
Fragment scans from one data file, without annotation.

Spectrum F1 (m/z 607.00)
M/Z|Rel. Int.
72.0000|1290
84.0000|1340
101.0000|1330
103.0000|7568
115.0000|1889
117.0000|1780
129.0000|2619
131.0000|1190
133.0000|2250
143.0000|1350
165.0000|1770
169.0000|2340
189.0000|1180
192.0000|6699
193.0000|1160
206.0000|2030
207.0000|1410
208.0000|2719
217.0000|5898
218.0000|1479
230.0000|8329
231.0000|2040
236.0000|9999
237.0000|1820
243.0000|3159
245.0000|7099
246.0000|1660
259.0000|1560
264.0000|1570
280.0000|1720
306.0000|1680
322.0000|5068
323.0000|1510
334.0000|2929
465.0000|2800
466.0000|1330

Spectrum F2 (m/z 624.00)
M/Z|Rel. Int.
76.0000|5771
77.0000|2759
78.0000|980
87.0000|790
88.0000|840
89.0000|1390
99.0000|750
101.0000|1070
102.0000|8217
103.0000|2600
104.0000|1180
113.0000|650
114.0000|1060
115.0000|3999
116.0000|2259
117.0000|620
126.0000|770
127.0000|1820
128.0000|5097
129.0000|920
130.0000|7577
131.0000|1269
135.0000|1300
140.0000|1260
141.0000|790
142.0000|1500
143.0000|3020
144.0000|920
156.0000|3979
157.0000|580
158.0000|860
170.0000|1080
173.0000|580
186.0000|1600
201.0000|9999
202.0000|1350

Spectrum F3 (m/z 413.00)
M/Z|Rel. Int.
84.0000|420
86.0000|5009
87.0000|480
89.0000|1450
100.0000|3340
101.0000|650
102.0000|1450
116.0000|530
117.0000|910
129.0000|460
130.0000|1070
131.0000|430
133.0000|530
144.0000|520
156.0000|1400
158.0000|980
172.0000|6391
173.0000|2080
174.0000|9999
175.0000|1760
176.0000|750
185.0000|490
187.0000|380
199.0000|2690
200.0000|600
212.0000|600
213.0000|660
214.0000|450
239.0000|410
244.0000|1579
246.0000|450
329.0000|1310
330.0000|2110
331.0000|840
345.0000|1860
346.0000|600

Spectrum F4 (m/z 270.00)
M/Z|Rel. Int.
70.0000|890
71.0000|370
76.0000|720
77.0000|630
78.0000|630
80.0000|240
84.0000|1680
85.0000|910
86.0000|4628
87.0000|430
89.0000|9979
90.0000|890
91.0000|480
95.0000|660
100.0000|610
103.0000|350
113.0000|2359
114.0000|1010
115.0000|370
117.0000|1490
127.0000|290
128.0000|1000
129.0000|3349
130.0000|510
131.0000|830
133.0000|450
144.0000|240
172.0000|2419
173.0000|380
188.0000|9999
189.0000|1369
190.0000|530
203.0000|310
204.0000|2539
205.0000|390
206.0000|270

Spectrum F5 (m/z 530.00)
M/Z|Rel. Int.
72.0000|560
89.0000|2400
101.0000|540
103.0000|9999
104.0000|1030
105.0000|540
117.0000|1960
129.0000|1180
131.0000|920
133.0000|2330
134.0000|320
163.0000|300
172.0000|1319
173.0000|330
186.0000|2080
187.0000|510
189.0000|1200
190.0000|310
191.0000|740
201.0000|2230
202.0000|480
203.0000|300
204.0000|760
205.0000|770
214.0000|300
217.0000|4770
218.0000|1060
219.0000|550
221.0000|310
276.0000|410
277.0000|560
307.0000|590
349.0000|2510
350.0000|970
351.0000|450
378.0000|350

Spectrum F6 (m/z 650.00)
M/Z|Rel. Int.
70.0000|230
72.0000|660
76.0000|730
77.0000|660
82.0000|2170
83.0000|480
84.0000|250
85.0000|2610
86.0000|4470
87.0000|270
89.0000|9999
90.0000|790
91.0000|700
101.0000|230
113.0000|4780
114.0000|960
119.0000|540
129.0000|570
130.0000|410
156.0000|980
172.0000|420
188.0000|550

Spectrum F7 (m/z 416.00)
M/Z|Rel. Int.
72.0000|310
84.0000|290
89.0000|1090
100.0000|210
101.0000|260
103.0000|9999
104.0000|1120
105.0000|510
117.0000|1350
129.0000|880
131.0000|480
133.0000|1770
134.0000|220
157.0000|240
163.0000|210
172.0000|500
173.0000|540
189.0000|1030
190.0000|210
191.0000|550
201.0000|270
202.0000|200
204.0000|430
205.0000|780
217.0000|7099
218.0000|1600
219.0000|740
231.0000|200
263.0000|240
277.0000|930
278.0000|280
307.0000|3320
308.0000|1070
309.0000|540
364.0000|540

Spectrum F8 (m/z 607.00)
M/Z|Rel. Int.
72.0000|2610
76.0000|970
77.0000|1280
81.0000|2280
89.0000|2790
101.0000|2881
103.0000|5742
109.0000|3659
115.0000|1269
117.0000|9999
118.0000|1040
119.0000|1060
129.0000|4709
131.0000|3659
133.0000|6498
143.0000|2571
155.0000|4108
157.0000|1910
189.0000|2981
191.0000|4760
203.0000|1200
204.0000|6318
205.0000|1899
217.0000|4160
218.0000|1500
221.0000|1010
227.0000|1230
233.0000|1140
243.0000|4851
244.0000|1290
245.0000|1360
271.0000|4819
272.0000|1170
361.0000|1369
451.0000|2981
452.0000|1450

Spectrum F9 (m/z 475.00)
M/Z|Rel. Int.
71.0000|1280
85.0000|640
89.0000|2190
100.0000|510
102.0000|610
103.0000|1470
105.0000|1160
114.0000|490
117.0000|490
129.0000|810
130.0000|470
131.0000|990
133.0000|2270
143.0000|2829
144.0000|440
160.0000|9501
161.0000|1230
162.0000|450
163.0000|460
171.0000|1010
189.0000|2080
190.0000|500
191.0000|820
204.0000|1040
216.0000|450
217.0000|1500
219.0000|1100
221.0000|580
274.0000|450
277.0000|500
292.0000|470
305.0000|970
333.0000|9999
334.0000|3149
335.0000|1570
423.0000|510
